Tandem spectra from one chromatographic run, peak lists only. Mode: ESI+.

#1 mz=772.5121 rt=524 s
117.0957; 14
157.1097; 3
157.1243; 4
175.1360; 9
186.1284; 4
233.1759; 6
447.2932; 4
477.2715; 4
709.4377; 4
772.5098; 100

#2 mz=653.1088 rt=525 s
115.0793; 41
117.0954; 100
133.0892; 41
175.1355; 58
221.1423; 40
389.2492; 47
477.2921; 41
505.3322; 54
595.3965; 53
641.3713; 37

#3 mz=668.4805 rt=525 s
99.0868; 34
117.0948; 100
157.1264; 32
175.1368; 66
186.1273; 32
233.1790; 33
389.2537; 40
447.2925; 77
505.3369; 32
563.3793; 51

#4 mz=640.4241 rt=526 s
89.0640; 10
117.0951; 18
133.0901; 9
175.1371; 13
313.2011; 7
447.2899; 11
637.4058; 9
637.7310; 7
638.0764; 6
640.4183; 100

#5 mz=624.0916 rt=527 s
89.0650; 13
99.0831; 21
117.0946; 44
133.0880; 27
175.1352; 13
389.2483; 18
447.2959; 27
505.3344; 17
621.4030; 27
622.0258; 100

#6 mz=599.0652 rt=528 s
87.0476; 37
117.0953; 91
175.1350; 34
389.2493; 44
425.2459; 26
447.2899; 43
596.0594; 95
596.3918; 100
596.7281; 55
597.0641; 32

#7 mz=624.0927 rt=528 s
103.0427; 16
117.0945; 31
175.1357; 24
389.2498; 16
447.2921; 22
505.3373; 21
549.3616; 16
563.3800; 14
621.4127; 20
622.0285; 100

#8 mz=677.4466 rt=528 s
117.0960; 20
157.1217; 8
175.1384; 10
233.1756; 8
505.3304; 11
641.4395; 33
641.9442; 17
642.4387; 15
674.7687; 7
677.4447; 100

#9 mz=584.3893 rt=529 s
117.0936; 13
299.1403; 39
389.2565; 11
447.2974; 9
505.3427; 11
559.3607; 13
581.3868; 9
581.7188; 11
582.3680; 100
582.8677; 49

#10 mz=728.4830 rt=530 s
117.0947; 8
175.1371; 6
233.1773; 4
389.2571; 6
447.2595; 5
447.2938; 6
505.2972; 4
505.3339; 4
679.4272; 4
728.4813; 100

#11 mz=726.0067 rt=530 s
117.0960; 100
175.1362; 36
176.1392; 25
233.1748; 32
389.2635; 28
447.2558; 31
505.2925; 28
679.4203; 35
699.4778; 31
722.4997; 25

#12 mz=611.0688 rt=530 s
117.0943; 17
175.1375; 11
313.1953; 9
389.2500; 13
447.2941; 14
505.3329; 10
563.3843; 9
568.3450; 8
609.0444; 10
611.0683; 100

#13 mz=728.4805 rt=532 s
115.0804; 5
117.0951; 9
175.1370; 7
186.1264; 5
233.1761; 5
389.2222; 4
447.2918; 6
505.2935; 4
679.4415; 4
728.4819; 100

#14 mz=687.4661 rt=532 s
99.0845; 86
117.0952; 100
133.0897; 100
157.1253; 49
175.1343; 86
177.1151; 83
233.1792; 66
377.2146; 49
507.3213; 52
630.0949; 48

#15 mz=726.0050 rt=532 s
99.0840; 73
117.0590; 39
117.0945; 100
157.1266; 38
175.1367; 51
233.1767; 73
389.2478; 40
621.3860; 38
674.4463; 34
722.4940; 43

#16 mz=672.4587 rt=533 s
87.0493; 11
89.0635; 17
115.0804; 17
117.0953; 17
133.0902; 25
175.1362; 21
177.1187; 13
669.4473; 48
669.9512; 23
670.4558; 100

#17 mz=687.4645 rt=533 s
99.0840; 50
117.0960; 100
133.0896; 58
175.1360; 100
177.1164; 52
233.1785; 53
447.2915; 45
629.4226; 52
629.7661; 54
684.7808; 44

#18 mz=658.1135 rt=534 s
89.0637; 51
99.0835; 56
115.0785; 37
117.0952; 100
133.0911; 92
157.1260; 36
175.1348; 71
349.1872; 33
505.3286; 35
655.0869; 32

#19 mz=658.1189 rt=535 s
89.0645; 43
99.0857; 33
117.0947; 100
133.0888; 60
175.1378; 59
393.2126; 37
479.2912; 30
655.0943; 39
655.4138; 27
655.9318; 28

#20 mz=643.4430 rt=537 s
115.0781; 89
117.0931; 86
133.0907; 86
144.0793; 51
157.1290; 51
175.1355; 100
447.2969; 52
640.4187; 89
640.7479; 52
641.4372; 66

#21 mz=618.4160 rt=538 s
117.0941; 36
363.1626; 18
447.2936; 20
505.3337; 18
563.3713; 16
595.3237; 16
615.4073; 100
615.7430; 82
616.0765; 42
616.4073; 23

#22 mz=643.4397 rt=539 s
89.0655; 50
117.0952; 100
133.0909; 64
175.1352; 58
233.1766; 55
389.2534; 71
447.2832; 65
505.3321; 68
563.3732; 56
640.4106; 77

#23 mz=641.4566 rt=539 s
117.0950; 100
133.0897; 50
157.1243; 38
175.1359; 51
233.1764; 38
389.2506; 45
447.2935; 50
505.3360; 43
638.3740; 47
639.4045; 60

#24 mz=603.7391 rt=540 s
87.0494; 63
117.0954; 100
157.1270; 68
175.1348; 45
331.2114; 37
505.3383; 49
563.3718; 42
600.7346; 98
601.0626; 62
601.4000; 38

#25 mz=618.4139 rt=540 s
117.0947; 26
313.2027; 12
389.2537; 14
447.2862; 13
505.3360; 11
615.4046; 98
615.7428; 100
616.0724; 59
616.4080; 33
616.7475; 10

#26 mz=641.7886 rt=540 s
117.0952; 77
233.1776; 81
389.2550; 96
447.2919; 78
505.3365; 73
563.3776; 65
621.4191; 83
639.4129; 100
639.7508; 68
640.0869; 82

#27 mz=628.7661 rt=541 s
117.0949; 20
223.0674; 52
225.0461; 23
285.0113; 35
299.0625; 41
355.0715; 100
356.0721; 34
359.0312; 18
360.0300; 14
371.1039; 16

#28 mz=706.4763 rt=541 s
89.0647; 18
99.0841; 27
117.0951; 53
133.0895; 44
175.1343; 52
177.1146; 25
349.1827; 20
670.4545; 26
703.4590; 19
706.4694; 100

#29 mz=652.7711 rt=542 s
115.0791; 91
117.0948; 100
157.1256; 54
175.1336; 49
313.2003; 51
505.3339; 65
630.4189; 92
649.4096; 69
649.7474; 100
650.4219; 52

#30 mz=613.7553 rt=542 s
117.0950; 22
175.1357; 31
223.0671; 15
355.0717; 42
389.2502; 22
447.2892; 22
505.3357; 18
563.3697; 15
611.3904; 100
611.8916; 49

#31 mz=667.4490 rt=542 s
89.0630; 41
99.0860; 41
103.0428; 45
117.0952; 100
133.0888; 81
175.1363; 58
403.2256; 42
649.4332; 46
664.4371; 91
664.9442; 66

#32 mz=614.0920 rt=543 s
89.0640; 42
117.0932; 45
175.1373; 52
355.0715; 82
389.2485; 36
447.2932; 38
505.3336; 42
563.3697; 39
611.3890; 100
611.8933; 64

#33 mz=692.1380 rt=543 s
87.0476; 39
99.0852; 40
115.0790; 48
117.0946; 100
133.0893; 63
157.1256; 51
175.1358; 60
177.1145; 55
233.1786; 41
389.2550; 45

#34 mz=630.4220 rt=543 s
223.0665; 56
225.0450; 28
285.0117; 34
299.0628; 51
300.0643; 16
355.0709; 100
356.0719; 38
359.0300; 27
371.1029; 21
630.4166; 43

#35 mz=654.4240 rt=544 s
87.0497; 7
99.0855; 10
103.0440; 9
117.0952; 17
133.0893; 10
175.1368; 10
426.2516; 5
447.2957; 6
505.3278; 7
654.4239; 100

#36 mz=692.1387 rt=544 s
87.0479; 50
89.0650; 37
117.0953; 100
133.0905; 48
157.1261; 40
175.1362; 88
177.1141; 58
233.1775; 56
449.2763; 38
563.3771; 47

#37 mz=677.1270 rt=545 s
89.0639; 43
99.0840; 47
115.0793; 43
117.0957; 100
133.0893; 84
175.1367; 55
177.1150; 93
233.1757; 67
674.1021; 60
674.4404; 53

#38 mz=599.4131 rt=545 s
117.0945; 59
175.1359; 56
177.1139; 57
305.1575; 50
389.2532; 100
447.2941; 64
479.2846; 58
505.3344; 94
595.3693; 57
596.3865; 54

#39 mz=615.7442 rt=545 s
117.0950; 15
175.1387; 10
313.2018; 13
389.2486; 22
418.2555; 10
447.2923; 19
448.2976; 14
505.3316; 24
563.3781; 17
615.7432; 100

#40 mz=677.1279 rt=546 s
87.0504; 49
89.0658; 36
99.0851; 46
115.0806; 47
117.0952; 100
133.0889; 64
175.1347; 95
233.1787; 37
421.2406; 39
447.2837; 40

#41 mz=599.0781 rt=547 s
117.0952; 59
175.1364; 71
233.1777; 65
371.2473; 65
389.2580; 79
447.2883; 58
505.3359; 100
595.3823; 54
595.7172; 82
596.0642; 53

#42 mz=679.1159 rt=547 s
89.0650; 8
117.0956; 11
133.0904; 12
157.1271; 9
175.1354; 8
389.2536; 9
505.3279; 8
676.7628; 9
677.4088; 12
679.1153; 100

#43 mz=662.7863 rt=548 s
89.0647; 56
115.0794; 67
117.0947; 100
133.0889; 95
175.1358; 71
389.2593; 38
447.2933; 33
563.3784; 33
659.7606; 38
660.4380; 33

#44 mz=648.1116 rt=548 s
87.0496; 62
103.0433; 63
117.0951; 74
175.1363; 100
177.1159; 52
233.1758; 67
447.2939; 68
507.3179; 56
644.7659; 59
645.0916; 82

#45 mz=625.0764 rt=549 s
87.0482; 15
117.0948; 30
175.1370; 22
299.0620; 22
355.0739; 37
389.2601; 17
447.2954; 16
563.3810; 12
622.0298; 64
625.0755; 100

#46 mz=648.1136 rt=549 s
87.0492; 67
115.0804; 98
117.0947; 78
133.0894; 74
157.1260; 75
175.1364; 100
389.2477; 76
447.2951; 63
563.3827; 55
645.0950; 75

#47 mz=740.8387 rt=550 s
99.0849; 70
115.0795; 67
117.0945; 82
133.0887; 81
144.0815; 42
157.1253; 41
175.1370; 100
177.1158; 69
233.1765; 56
737.4907; 58

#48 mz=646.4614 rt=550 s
117.0954; 100
157.1275; 42
175.1362; 78
389.2495; 42
447.2935; 54
505.3391; 55
563.3742; 53
643.4089; 75
644.0790; 71
644.7550; 43

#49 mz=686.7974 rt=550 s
117.0948; 57
133.0905; 80
175.1361; 96
447.2912; 55
683.4478; 100
683.7846; 55
683.9481; 67
684.4499; 81
684.9631; 58
685.2114; 99

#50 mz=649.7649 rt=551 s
117.0945; 18
133.0894; 8
175.1363; 13
177.1148; 11
389.2525; 9
447.2965; 12
505.3346; 8
621.4171; 8
647.4187; 9
649.7626; 100

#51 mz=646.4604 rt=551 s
115.0787; 55
117.0944; 81
133.0895; 63
175.1356; 100
389.2509; 59
447.2932; 82
505.3354; 93
625.3843; 56
643.3927; 75
644.4207; 76

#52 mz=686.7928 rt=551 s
99.0854; 66
115.0794; 71
117.0955; 73
133.0896; 50
233.1757; 53
683.4387; 100
683.9515; 73
684.4343; 66
684.9593; 59
685.2149; 100

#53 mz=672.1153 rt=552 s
117.0951; 30
133.0906; 36
175.1365; 29
313.2026; 21
649.4335; 24
649.7662; 27
669.0936; 25
669.4324; 100
669.9339; 69
670.4370; 30

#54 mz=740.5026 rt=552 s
87.0489; 50
99.0853; 88
115.0785; 68
117.0956; 100
133.0905; 61
157.1246; 57
175.1355; 90
233.1778; 49
505.3351; 60
737.4941; 96

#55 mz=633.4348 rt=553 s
87.0491; 34
117.0951; 100
175.1341; 46
233.1744; 29
349.1818; 30
389.2462; 47
447.2887; 70
505.3307; 39
563.3762; 33
621.4101; 30

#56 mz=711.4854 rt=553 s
87.0499; 22
99.0866; 25
115.0785; 33
117.0953; 100
133.0891; 38
157.1258; 30
175.1367; 43
177.1164; 24
233.1771; 27
447.2862; 27

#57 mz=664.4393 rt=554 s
87.0477; 28
117.0948; 24
133.0886; 12
157.1259; 17
175.1352; 16
313.2036; 12
389.2509; 16
447.2949; 22
505.3320; 21
664.4371; 100

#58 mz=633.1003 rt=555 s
115.0802; 35
117.0947; 100
175.1361; 59
407.2228; 33
447.2897; 77
505.3362; 68
563.3687; 44
621.4158; 35
629.7443; 67
630.0734; 60

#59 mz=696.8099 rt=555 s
89.0649; 43
115.0809; 43
117.0965; 93
133.0888; 100
175.1370; 66
177.1157; 35
233.1789; 48
389.2496; 37
651.4286; 36
667.4257; 40

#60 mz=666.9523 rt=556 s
87.0488; 100
117.0956; 57
175.1343; 38
203.1306; 18
477.3021; 21
646.9301; 18
664.1044; 61
664.4418; 78
664.7739; 53
665.1071; 23

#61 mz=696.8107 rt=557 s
89.0641; 31
99.0840; 30
115.0806; 47
117.0951; 58
133.0894; 60
157.1257; 39
175.1363; 100
447.2933; 30
693.4631; 36
693.7885; 32

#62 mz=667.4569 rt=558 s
87.0483; 100
99.0854; 39
117.0955; 59
175.1350; 49
233.1788; 39
449.2737; 26
565.3541; 27
664.1053; 32
664.4384; 54
664.7705; 36

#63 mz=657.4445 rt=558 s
99.0863; 18
117.0952; 31
175.1374; 53
233.1794; 23
447.2956; 20
654.0958; 59
654.4321; 100
654.7691; 62
655.1042; 27
655.4380; 25

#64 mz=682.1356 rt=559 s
89.0643; 37
117.0951; 100
133.0905; 44
157.1273; 39
175.1360; 52
447.2960; 37
505.3366; 35
563.3792; 41
678.7806; 47
679.4481; 55

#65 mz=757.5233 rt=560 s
117.0956; 24
157.1258; 12
175.1357; 20
389.2511; 13
447.2937; 16
505.3345; 14
563.3768; 15
621.4214; 12
679.4642; 10
757.5222; 100

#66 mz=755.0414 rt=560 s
87.0487; 29
117.0957; 100
157.1258; 29
175.1369; 78
233.1779; 54
389.2529; 40
447.2947; 33
505.3378; 32
679.4616; 27
751.8206; 33

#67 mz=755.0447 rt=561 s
115.0795; 44
117.0944; 100
157.1260; 39
175.1351; 78
186.1270; 47
233.1775; 54
389.2509; 57
447.2934; 57
621.4165; 49
751.8199; 42

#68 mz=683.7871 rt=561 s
87.0485; 9
117.0947; 20
175.1366; 11
389.2493; 14
437.2346; 10
447.2898; 11
505.3361; 15
621.4160; 10
680.4639; 10
683.7888; 100

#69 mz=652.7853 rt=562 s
87.0508; 60
99.0833; 64
115.0791; 64
117.0945; 81
133.0893; 100
175.1365; 94
389.2424; 61
447.2908; 92
649.4318; 87
649.7715; 79

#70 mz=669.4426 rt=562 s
87.0486; 17
99.0843; 9
117.0949; 20
175.1359; 17
233.1763; 9
389.2488; 11
447.2946; 12
505.3333; 15
563.3784; 9
669.4391; 100

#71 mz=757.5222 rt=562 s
117.0948; 22
175.1360; 15
186.1271; 10
233.1782; 11
389.2530; 12
447.2933; 19
505.3350; 15
563.3784; 12
621.4207; 12
757.5217; 100

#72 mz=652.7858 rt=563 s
115.0794; 42
117.0953; 100
133.0879; 41
157.1261; 45
175.1332; 43
389.2587; 43
447.2910; 69
505.3289; 43
563.3749; 51
649.7650; 51

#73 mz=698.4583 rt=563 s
87.0495; 19
117.0949; 8
203.1304; 5
447.2883; 6
675.4537; 6
695.9734; 7
696.2155; 9
696.4664; 8
696.7146; 5
698.4553; 100

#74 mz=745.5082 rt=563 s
99.0848; 29
115.0798; 43
117.0948; 100
133.0897; 32
157.1273; 24
175.1355; 62
177.1177; 24
233.1772; 28
389.2513; 28
447.2867; 28

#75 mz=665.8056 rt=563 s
117.0952; 28
233.1770; 21
447.2933; 26
498.3115; 16
505.3338; 28
563.3730; 17
621.4221; 22
663.4359; 86
663.7697; 100
664.1020; 60

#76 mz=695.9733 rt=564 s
87.0489; 74
117.0949; 23
157.1265; 11
175.1359; 21
692.7821; 81
693.1199; 100
693.4534; 73
693.7917; 35
694.1209; 17
695.9669; 11

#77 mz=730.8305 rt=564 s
89.0644; 48
99.0850; 61
115.0800; 60
117.0950; 87
133.0900; 52
148.0080; 100
175.1364; 85
177.1162; 77
727.4720; 79
728.4975; 54

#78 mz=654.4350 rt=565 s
117.0940; 10
175.1370; 9
233.1786; 8
313.2016; 8
331.2063; 8
389.2455; 10
447.2889; 11
505.3284; 14
563.3668; 14
654.4366; 100

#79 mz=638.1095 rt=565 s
87.0489; 60
117.0944; 54
175.1384; 63
389.2506; 42
447.2960; 100
505.3383; 37
621.4254; 40
635.4083; 47
635.6655; 41
635.9153; 68

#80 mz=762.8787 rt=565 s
117.0955; 100
157.1253; 51
175.1365; 66
389.2524; 78
409.2663; 61
447.2947; 66
496.3341; 62
505.3356; 78
554.3745; 64
737.5052; 60

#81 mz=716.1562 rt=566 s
87.0504; 42
89.0652; 41
99.0841; 66
115.0798; 40
117.0958; 100
133.0907; 49
157.1252; 38
175.1359; 74
177.1157; 55
233.1770; 37

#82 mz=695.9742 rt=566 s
87.0488; 54
115.0803; 27
117.0943; 37
157.1249; 18
175.1354; 25
233.1784; 19
692.7836; 91
693.1168; 100
693.4514; 99
693.7816; 38

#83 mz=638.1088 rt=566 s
99.0851; 55
117.0947; 89
175.1350; 95
233.1759; 56
389.2551; 91
447.2943; 85
505.3346; 100
621.4260; 52
635.4057; 66
635.6631; 67

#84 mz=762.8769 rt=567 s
117.0948; 100
175.1370; 94
438.2911; 79
447.2906; 91
496.3297; 84
505.3348; 85
563.3787; 79
621.4203; 73
679.4604; 69
737.5029; 72

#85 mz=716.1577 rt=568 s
89.0659; 38
99.0854; 35
115.0790; 46
117.0949; 100
133.0893; 55
175.1365; 82
233.1765; 52
505.3294; 48
712.4609; 45
713.1389; 45

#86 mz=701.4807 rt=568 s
99.0846; 12
115.0800; 10
117.0951; 19
133.0890; 12
175.1345; 18
698.1260; 11
698.4515; 100
698.9545; 82
699.4584; 43
699.9542; 14

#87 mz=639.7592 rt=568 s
175.1361; 12
389.2505; 25
425.2649; 13
447.2946; 12
505.3344; 13
563.3746; 13
637.4313; 20
637.6820; 23
637.9340; 17
639.7595; 100

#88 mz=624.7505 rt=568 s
117.0948; 10
175.1337; 11
389.2509; 12
432.2683; 9
447.2921; 15
505.3349; 12
563.3766; 7
621.4208; 9
622.0303; 15
624.7500; 100

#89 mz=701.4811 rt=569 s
87.0486; 15
99.0854; 14
117.0940; 32
133.0885; 15
175.1360; 22
698.1305; 14
698.4518; 100
698.9521; 68
699.4545; 41
699.9572; 11

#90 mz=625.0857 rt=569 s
117.0952; 13
313.2006; 8
389.2527; 14
447.2928; 15
490.3142; 7
505.3365; 11
563.3770; 9
621.4139; 12
622.0249; 21
625.0848; 100

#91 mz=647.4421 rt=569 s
117.0941; 100
175.1353; 86
389.2526; 66
447.2955; 82
449.2603; 38
505.3375; 56
563.3714; 48
621.4189; 56
644.4196; 38
644.7567; 51

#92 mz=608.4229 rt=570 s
117.0957; 88
175.1364; 49
233.1747; 57
331.2056; 70
389.2506; 82
447.2957; 100
505.3350; 89
563.3735; 83
605.3945; 53
605.7303; 50

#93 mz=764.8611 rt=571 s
117.0945; 30
175.1374; 20
409.2695; 23
438.2902; 23
447.2938; 22
467.3104; 22
496.3305; 19
525.3524; 21
737.5045; 17
764.8624; 100

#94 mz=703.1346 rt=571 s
117.0952; 14
175.1360; 18
223.0660; 16
299.0650; 21
355.0708; 46
359.0320; 15
371.1027; 11
429.0873; 12
447.2958; 12
703.1360; 100

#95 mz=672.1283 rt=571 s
115.0799; 25
117.0960; 46
133.0899; 33
157.1258; 33
175.1381; 29
233.1776; 30
669.1075; 46
669.4339; 100
669.9313; 47
670.4366; 24

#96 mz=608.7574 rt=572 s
87.0497; 44
117.0953; 100
331.2098; 37
389.2512; 72
438.2858; 42
447.2978; 86
505.3396; 58
507.3144; 35
563.3768; 38
605.4119; 34

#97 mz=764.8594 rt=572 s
117.0948; 31
175.1365; 23
409.2687; 22
438.2912; 24
447.2945; 23
467.3113; 28
496.3326; 21
505.3353; 19
679.4633; 18
764.8657; 100

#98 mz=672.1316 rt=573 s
117.0948; 100
157.1258; 36
175.1373; 47
389.2521; 35
505.3350; 45
668.7747; 34
669.1000; 42
669.4316; 95
669.9363; 53
670.4393; 53

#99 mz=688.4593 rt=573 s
117.0951; 11
175.1362; 14
389.2556; 11
447.2935; 15
505.3354; 13
563.3762; 10
621.4197; 10
685.2130; 20
685.4653; 17
688.4597; 100

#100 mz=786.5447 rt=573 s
117.0950; 9
175.1363; 10
186.1276; 5
389.2517; 6
447.2929; 9
505.3346; 8
563.3785; 7
621.4211; 7
679.4587; 6
786.5424; 100

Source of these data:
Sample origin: Mus musculus
MS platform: impact
Time: day 0 post-infection
Extract: 50% methanol
Infection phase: pre
Method: LC-MS C18 positive ESI, maXis Impact
Health: Chagas disease (infected)
Material: feces
Treatment: Trypanosoma cruzi infection (CL+Luc)
Latitude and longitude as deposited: 32.84 N, 117.26 W
